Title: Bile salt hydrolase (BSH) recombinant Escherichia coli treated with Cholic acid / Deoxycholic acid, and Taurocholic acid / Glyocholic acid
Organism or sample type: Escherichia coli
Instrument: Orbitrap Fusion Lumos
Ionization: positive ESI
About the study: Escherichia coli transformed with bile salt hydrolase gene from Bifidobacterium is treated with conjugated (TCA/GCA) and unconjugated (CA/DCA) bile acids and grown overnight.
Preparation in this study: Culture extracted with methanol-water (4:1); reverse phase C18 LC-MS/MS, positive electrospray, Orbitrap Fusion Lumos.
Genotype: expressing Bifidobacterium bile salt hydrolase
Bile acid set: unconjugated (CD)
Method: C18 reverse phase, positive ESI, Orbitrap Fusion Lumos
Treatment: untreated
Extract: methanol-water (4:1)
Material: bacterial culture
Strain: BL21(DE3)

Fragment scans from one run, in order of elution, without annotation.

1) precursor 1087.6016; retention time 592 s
strong (>30%): 915.466 914.462 827.429 583.324 332.145 245.113
medium (5-30%): 1032.608 638.350 620.340 455.266 342.181 227.103 199.108 148.091 148.086 148.081 148.075 120.081

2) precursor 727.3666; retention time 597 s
strong (>30%): 383.231 229.156
medium (5-30%): 345.147 286.177 198.077 170.082 155.082 148.081 127.087
weak (<5%): 499.222 365.220 337.224 148.097 148.092 148.087 148.076 148.070 148.066

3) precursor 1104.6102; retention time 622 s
strong (>30%): 1104.610 991.047 990.545 875.248 776.179
medium (5-30%): 948.481 819.460 663.095 565.118 467.141 436.076 344.182 338.098 329.182 310.103 230.114 227.103 148.078

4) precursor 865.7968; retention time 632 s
strong (>30%): 230.114 148.080
medium (5-30%): 570.977 570.942 511.352 402.781 312.089 309.289 279.866 189.784 158.956 148.101 148.096 148.091 148.085 148.074 148.069 148.064

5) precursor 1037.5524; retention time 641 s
strong (>30%): 823.419 779.430
medium (5-30%): 1019.540 975.550 805.410 722.371 704.361 638.353 594.314 576.303 493.266 444.245 391.234 380.182 316.187 283.129 239.139 215.139

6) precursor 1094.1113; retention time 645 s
strong (>30%): 927.502 926.499 583.324 344.182 227.103
medium (5-30%): 1032.607 911.801 866.463 638.349 584.327 537.303 472.239 455.265 345.184 342.181 229.118 217.134 199.108

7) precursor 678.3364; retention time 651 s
strong (>30%): 678.337 563.273 353.136 326.207 325.141 258.062 211.144 183.149
medium (5-30%): 450.188 376.187 261.124 212.057 148.086 148.081 148.076 148.071 148.066 116.070

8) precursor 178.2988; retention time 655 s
strong (>30%): 125.878 73.028

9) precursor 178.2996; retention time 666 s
strong (>30%): 159.025 92.014 59.979 59.952

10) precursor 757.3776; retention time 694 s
strong (>30%): 344.182
medium (5-30%): 414.203 267.134 229.118 227.103 199.108 148.092 148.087 148.081 148.076 148.070
weak (<5%): 483.194 418.302 215.992 148.103 148.098 148.065 115.842

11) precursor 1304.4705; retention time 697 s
strong (>30%): 1075.363 977.386 976.295 878.319 863.210 765.234 649.246
medium (5-30%): 762.331 636.191 538.214 520.205 329.182 230.114 148.089 148.084 148.078 148.073 148.068

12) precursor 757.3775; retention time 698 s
strong (>30%): 344.182
medium (5-30%): 511.254 442.795 414.204 267.134 229.119 227.103 199.108
weak (<5%): 603.409 390.142 375.988 280.802 279.692 276.703 257.274 252.119 196.800 128.067

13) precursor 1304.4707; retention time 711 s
strong (>30%): 1075.363 977.386 976.295 863.211 765.234 667.257 649.246
medium (5-30%): 879.410 878.318 636.190 618.180 538.214 520.203 409.172 391.161 381.177 329.182 230.113

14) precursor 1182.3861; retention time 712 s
strong (>30%): 1045.316 950.242 932.232 863.211 834.255 816.245 765.233 747.223 736.278 718.268 649.246 636.191 520.204 466.157 391.161
medium (5-30%): 667.257 409.172 208.072

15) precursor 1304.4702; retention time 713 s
strong (>30%): 1075.363 977.387 976.295 863.211 765.234 667.257 649.246
medium (5-30%): 879.409 878.318 636.191 538.214 520.204 507.150 409.172 391.161 381.177 329.182 230.114

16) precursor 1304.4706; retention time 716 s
strong (>30%): 1075.363 977.386 976.295 863.211 765.234 667.257
medium (5-30%): 879.411 878.318 649.246 636.191 538.215 520.204 409.172 391.161 381.178 329.182 322.140 230.114

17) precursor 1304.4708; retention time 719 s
strong (>30%): 1075.362 977.386 976.294 863.210 667.257 649.246
medium (5-30%): 879.408 878.317 780.343 765.233 636.191 538.215 520.204 409.172 391.161 381.178 329.182 230.114

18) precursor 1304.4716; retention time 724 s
strong (>30%): 1075.364 976.295 863.211
medium (5-30%): 977.386 959.377 878.318 765.234 747.224 667.257 649.247 636.191 564.134 538.214 520.204 466.157 409.172 329.182 230.113

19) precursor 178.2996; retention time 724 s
strong (>30%): 164.208 149.006 109.063 92.064 91.054 80.891 70.887 65.984 65.080

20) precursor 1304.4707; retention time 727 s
strong (>30%): 1075.362 976.295 863.211 649.246
medium (5-30%): 977.386 959.375 879.408 878.316 765.234 747.222 667.257 636.191 564.134 466.157 409.172 329.182 230.113 208.072

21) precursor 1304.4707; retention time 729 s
strong (>30%): 1075.363 976.295 863.211 649.247
medium (5-30%): 977.386 959.375 948.297 878.316 747.224 667.257 636.191 564.134 538.214 520.204 466.157 409.172 329.182 230.113

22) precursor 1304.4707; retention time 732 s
strong (>30%): 1075.363 976.296 863.211
medium (5-30%): 977.388 959.376 879.409 878.319 860.305 765.234 747.223 667.257 649.246 636.190 564.134 520.204 466.157 409.172 329.182

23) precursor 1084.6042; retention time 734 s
strong (>30%): 1032.608 926.497 583.324 344.182
medium (5-30%): 1025.563 933.541 848.450 638.350 620.176 537.302 472.291 455.265 454.231 409.244 391.234 308.196 227.103 197.128

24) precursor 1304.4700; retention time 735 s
strong (>30%): 1075.362 976.294 863.210 649.246
medium (5-30%): 1075.445 977.386 959.373 878.317 765.232 747.222 667.255 636.191 564.134 520.203 409.172 329.182 230.113 208.071

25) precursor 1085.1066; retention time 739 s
strong (>30%): 1032.609 927.501 926.498 583.324 344.182
medium (5-30%): 1033.611 933.542 848.451 638.351 620.340 584.326 537.303 519.292 455.266 409.244 345.185 227.103 217.134

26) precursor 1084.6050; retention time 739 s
strong (>30%): 1032.609 926.498 638.350 583.324 344.182
medium (5-30%): 933.539 848.452 704.425 610.355 537.303 519.294 486.271 472.293 455.266 409.244 383.149 342.182 227.103

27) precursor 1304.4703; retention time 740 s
strong (>30%): 1075.363 976.295 863.210
medium (5-30%): 977.389 959.375 878.315 765.234 747.225 667.255 649.247 636.190 538.215 520.204 466.157 427.883 409.173 329.182 208.072

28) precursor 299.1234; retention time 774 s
strong (>30%): 299.123 255.133
medium (5-30%): 291.874 217.014 195.139 182.129 179.049 174.964

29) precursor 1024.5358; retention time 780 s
strong (>30%): 780.429 652.370 583.324 539.287 295.165
medium (5-30%): 840.897 794.153 511.292 490.157 455.264 392.218 387.165 314.186 308.069 260.819 245.113 233.160 196.047

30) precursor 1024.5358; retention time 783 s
strong (>30%): 652.370 583.324 539.287 392.218 295.165
medium (5-30%): 780.428 624.376 511.290 472.293 455.266 420.853 373.172 356.144 355.162 342.182 314.186 298.999 245.113

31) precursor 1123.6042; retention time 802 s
strong (>30%): 780.428 652.370 583.324 539.287 392.218 295.165
medium (5-30%): 854.911 511.291 486.272 477.747 472.240 467.571 455.266 454.230 414.133 344.182 342.181 314.186

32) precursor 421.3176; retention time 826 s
strong (>30%): 377.263
medium (5-30%): 376.260
weak (<5%): 303.189 276.179 209.128

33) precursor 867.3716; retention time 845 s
strong (>30%): 453.167
medium (5-30%): 737.482 500.672 426.431 148.102 148.097 148.091 148.086 148.080 148.075 148.069 148.064 133.136
weak (<5%): 148.049 144.990 139.068 137.965 121.053

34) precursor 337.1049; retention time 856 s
strong (>30%): 337.104
weak (<5%): 201.983 146.035 104.959 66.097 60.079

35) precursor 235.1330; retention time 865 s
strong (>30%): 235.133
medium (5-30%): 217.122 189.127 179.107 179.070 175.112 175.075 162.068 161.060 151.075 119.085 110.071 105.070 57.070
weak (<5%): 193.086 93.070 79.054 70.065

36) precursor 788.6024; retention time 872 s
strong (>30%): 359.285 358.282 357.279
medium (5-30%): 377.296 376.293 360.288 341.275 340.272
weak (<5%): 788.603 375.290 339.268 322.261 216.183 161.132 147.117 135.117 133.101 107.085

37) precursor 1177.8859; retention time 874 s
strong (>30%): 357.279
medium (5-30%): 785.592 767.582 375.289 339.268
weak (<5%): 321.257 215.179

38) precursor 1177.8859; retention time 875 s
strong (>30%): 358.282 357.279
medium (5-30%): 787.599 786.596 785.594 376.293 375.290 359.286 340.272 148.090 148.085 148.079
weak (<5%): 769.587 768.586 339.268 243.210 148.095 148.068

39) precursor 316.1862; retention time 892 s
strong (>30%): 316.186
medium (5-30%): 148.079
weak (<5%): 235.803 158.147 148.049 124.859 81.888 80.103 72.911

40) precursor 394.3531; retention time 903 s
strong (>30%): 394.353 349.295
medium (5-30%): 391.769 267.318 229.830 195.123 133.128 97.013 87.998 84.051 63.066

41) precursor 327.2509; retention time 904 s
strong (>30%): 327.250
medium (5-30%): 148.080
weak (<5%): 310.947 262.308 99.091 65.070

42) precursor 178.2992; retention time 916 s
strong (>30%): 149.120 134.096
medium (5-30%): 163.135 121.088 92.116 68.086 61.896

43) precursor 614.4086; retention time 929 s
strong (>30%): 614.409
medium (5-30%): 431.976 415.254 390.368 297.281 278.286 227.022 225.845 148.105 148.100 148.095 148.090 148.085 148.080 148.075 148.070 148.065 148.060

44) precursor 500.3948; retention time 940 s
strong (>30%): 500.395 493.392 439.379 435.023 383.103 190.231 141.160 118.946 92.014 89.988 76.995 70.997

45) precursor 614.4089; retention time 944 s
strong (>30%): 614.409
medium (5-30%): 596.398 148.105 148.100 148.095 148.089 148.084 148.079 148.073 148.068
weak (<5%): 567.374 535.420 371.919 367.267 280.198 203.881 148.063 126.850

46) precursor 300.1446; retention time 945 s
strong (>30%): 300.144
medium (5-30%): 113.957 106.065
weak (<5%): 221.925 159.825 150.179 134.878 97.117 76.992 67.926

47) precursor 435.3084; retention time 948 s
strong (>30%): 435.308
medium (5-30%): 392.347 351.250 249.949 226.270 152.193 140.085 65.027
weak (<5%): 398.720 375.115 213.842 182.880 143.143 109.932 68.079

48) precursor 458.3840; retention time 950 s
strong (>30%): 375.682 104.067 98.039 96.106 90.905 84.871 81.096 69.061

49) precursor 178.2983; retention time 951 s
strong (>30%): 149.120 134.096
medium (5-30%): 163.135 151.153 141.121 124.984 121.088 118.126 96.873 94.036 60.090

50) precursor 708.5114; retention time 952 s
strong (>30%): 663.457 607.394 495.269
medium (5-30%): 708.513 663.489 643.639 551.331 548.308 479.514 459.728 439.206 327.080 324.234 298.291 249.294 235.194 102.960 102.131

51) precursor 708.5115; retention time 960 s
strong (>30%): 663.457 607.394 551.332 495.269 327.080
medium (5-30%): 439.205 402.046 383.142 341.813 287.990 233.174 187.826 156.057

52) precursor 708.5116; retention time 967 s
strong (>30%): 663.456 607.395 551.331 495.268 383.142 327.079
medium (5-30%): 708.514 643.622 582.564 569.236 510.360 439.205 229.245 210.105 175.076 97.993 83.937

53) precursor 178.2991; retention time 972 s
strong (>30%): 149.120 134.096
medium (5-30%): 173.063 158.848 125.019 121.089 107.853

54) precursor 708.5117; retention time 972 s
strong (>30%): 663.457 607.394 495.268
medium (5-30%): 708.516 551.332 439.206 383.144 327.080 288.756
weak (<5%): 669.558 552.367 547.151 453.540 345.229

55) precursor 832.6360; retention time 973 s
strong (>30%): 832.636
medium (5-30%): 815.605 470.293 186.976 133.086 129.982 117.888 106.084 89.060

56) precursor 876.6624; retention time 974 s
strong (>30%): 876.663 339.112 148.099 148.093 148.088 148.083 148.077 148.072 148.067
medium (5-30%): 340.755 291.304 198.964 148.103 148.062 148.057 127.101 111.016 99.908

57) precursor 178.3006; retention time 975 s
strong (>30%): 149.120 148.088 148.083 148.077 148.072 148.066 134.096
medium (5-30%): 163.136 148.104 148.099 148.093 121.089 74.918 67.024 58.999 56.022

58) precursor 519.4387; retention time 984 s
strong (>30%): 519.438
medium (5-30%): 358.999 158.206
weak (<5%): 495.955 400.105 399.453 351.254 327.022 213.125 102.096 74.028

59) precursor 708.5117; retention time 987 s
strong (>30%): 663.457 607.393 551.331 495.269 327.080
medium (5-30%): 708.517 666.160 621.268 445.360 403.856 383.142 314.117 309.822 169.967 134.018 127.037 86.023

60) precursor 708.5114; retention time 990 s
strong (>30%): 663.457 607.394 551.332 495.269
medium (5-30%): 708.515 635.906 549.383 439.207 395.708 383.142 360.876 327.079 168.972 103.018

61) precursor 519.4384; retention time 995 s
strong (>30%): 519.439
medium (5-30%): 412.999 353.161 217.168 147.882 120.901 119.994 117.116 72.022

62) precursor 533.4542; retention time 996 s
strong (>30%): 533.454
medium (5-30%): 496.997 476.426 327.255 241.148 190.983
weak (<5%): 153.881

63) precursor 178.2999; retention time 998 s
strong (>30%): 149.120 134.096
medium (5-30%): 163.136 153.967 145.881 135.104 121.089 70.891 63.958 56.896 52.073 52.029

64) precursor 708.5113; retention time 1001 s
strong (>30%): 663.457 607.394 551.332 495.269 327.080
medium (5-30%): 708.515 439.206 383.143

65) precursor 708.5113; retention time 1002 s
strong (>30%): 665.464
medium (5-30%): 664.461 609.401 608.397 553.338 552.335 497.275 496.272 441.212 440.210 439.207 384.146 383.142 328.083 327.080
weak (<5%): 592.389 329.086 163.896

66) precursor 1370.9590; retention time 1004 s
strong (>30%): 708.511 663.454 551.329 495.266 327.078
medium (5-30%): 929.735 607.392 439.203 383.141 322.229 290.033 148.098 148.093 148.087 148.082 148.077 148.072 148.067

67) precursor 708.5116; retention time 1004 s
strong (>30%): 663.457 607.394 551.332 495.269
medium (5-30%): 708.515 439.206 383.143 327.080
weak (<5%): 663.390 251.048

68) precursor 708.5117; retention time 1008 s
strong (>30%): 663.457 607.394 551.332 495.269 327.080
medium (5-30%): 708.515 439.206 383.143
weak (<5%): 495.239 251.048

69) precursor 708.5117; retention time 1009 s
strong (>30%): 665.464 609.401 497.275
medium (5-30%): 664.459 608.398 553.338 552.335 496.272 441.212 384.147 328.083 327.079 148.094 148.089 148.084 148.078 148.073 148.068

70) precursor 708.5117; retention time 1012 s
strong (>30%): 663.457 607.394 551.332 495.269
medium (5-30%): 708.515 439.206 383.143 327.080
weak (<5%): 663.414 251.047

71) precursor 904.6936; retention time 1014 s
strong (>30%): 904.694
medium (5-30%): 627.050 593.988 374.232 336.312 318.749 214.204 202.012 125.878 122.114 113.887 108.981 99.893

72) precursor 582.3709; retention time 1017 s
strong (>30%): 538.316
medium (5-30%): 537.313 468.238 467.236 398.160 397.156 328.081 327.078 148.094 148.089 148.084 148.078 148.073 148.068
weak (<5%): 362.364 346.993 148.099 148.063

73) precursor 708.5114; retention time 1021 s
strong (>30%): 663.457 607.395 551.332 495.269
medium (5-30%): 708.516 439.206 383.143 327.080
weak (<5%): 674.603 492.485 475.879 462.022 446.794 437.448 416.958 405.326 131.094 108.962

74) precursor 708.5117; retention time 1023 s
strong (>30%): 663.457 607.394 551.332 495.269 327.080
medium (5-30%): 708.514 641.623 439.206 383.143 318.296 269.852
weak (<5%): 392.189 95.962
